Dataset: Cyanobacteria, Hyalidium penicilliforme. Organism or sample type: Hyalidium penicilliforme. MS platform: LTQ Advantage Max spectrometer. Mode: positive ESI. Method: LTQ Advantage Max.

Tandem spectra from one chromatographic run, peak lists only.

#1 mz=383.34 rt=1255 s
146.832 72
194.892 14
206.091 22
241.294 12
251.289 11
255.178 11
259.111 38
259.963 16
306.861 9
309.265 12
312.700 12
320.353 14
332.302 11
337.043 16
342.181 48
344.403 12
356.320 86
357.145 28
358.153 19
359.363 18
361.692 22
363.972 16
365.013 33
365.716 37
367.274 46
368.217 100
369.236 54
374.048 15

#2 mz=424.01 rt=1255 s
158.194 22
159.190 33
174.939 8
208.901 10
245.273 24
261.853 15
268.206 12
285.220 11
314.207 12
316.932 12
327.325 9
368.239 10
377.074 9
380.200 9
381.747 10
394.143 16
395.112 31
396.155 42
397.278 29
404.366 13
405.368 50
406.233 41
407.320 13
408.387 100
409.272 71
409.999 15
417.828 9
421.428 30

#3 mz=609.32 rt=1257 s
503.388 1
515.324 6
531.249 30
541.103 1
549.101 4
558.736 3
559.366 11
563.367 4
577.224 9
590.498 10
591.131 100

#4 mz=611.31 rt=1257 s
516.336 4
517.371 1
531.451 3
532.342 20
533.317 5
550.204 3
551.303 1
559.735 3
560.366 8
561.299 2
564.342 4
577.545 1
578.309 7
579.286 1
592.111 100
593.178 16

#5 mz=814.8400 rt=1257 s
400.174 14
436.500 14
554.336 15
559.249 31
560.388 20
575.193 12
576.090 26
588.222 89
594.872 18
611.417 15
646.728 81
652.001 37
674.370 20
702.550 17
703.227 100
739.037 21
741.298 17
755.105 37
758.752 11
760.417 34
767.980 14
768.810 14
770.966 10
776.213 19
778.369 59
781.226 29
783.292 15
796.383 90

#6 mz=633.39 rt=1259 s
486.232 3
496.291 5
497.301 7
498.269 5
513.276 3
529.242 3
530.553 8
531.261 37
532.346 10
555.189 8
557.145 3
559.016 3
561.165 3
569.259 4
571.279 5
573.135 21
574.141 11
583.018 3
587.095 5
588.590 4
589.250 24
590.292 5
601.007 38
602.199 6
605.176 7
614.576 12
615.225 100
616.324 32

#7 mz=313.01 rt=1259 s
108.986 30
116.103 22
123.159 31
181.009 47
185.154 30
214.172 36
221.157 32
241.067 35
257.236 38
279.208 28
285.320 45
292.367 55
294.256 100
295.299 82
297.229 38
298.248 26
300.181 21
303.251 31
304.208 28
310.386 23

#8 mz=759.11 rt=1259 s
231.980 7
268.034 4
280.881 4
300.103 10
347.173 10
379.028 16
411.391 4
449.456 9
450.118 8
467.506 8
474.569 3
477.765 3
498.879 7
503.204 4
533.369 4
546.161 4
546.956 8
564.235 18
564.946 100
580.615 3
624.394 6
643.290 15
643.966 50
661.932 15
699.016 4
722.572 4
739.858 7
741.272 14
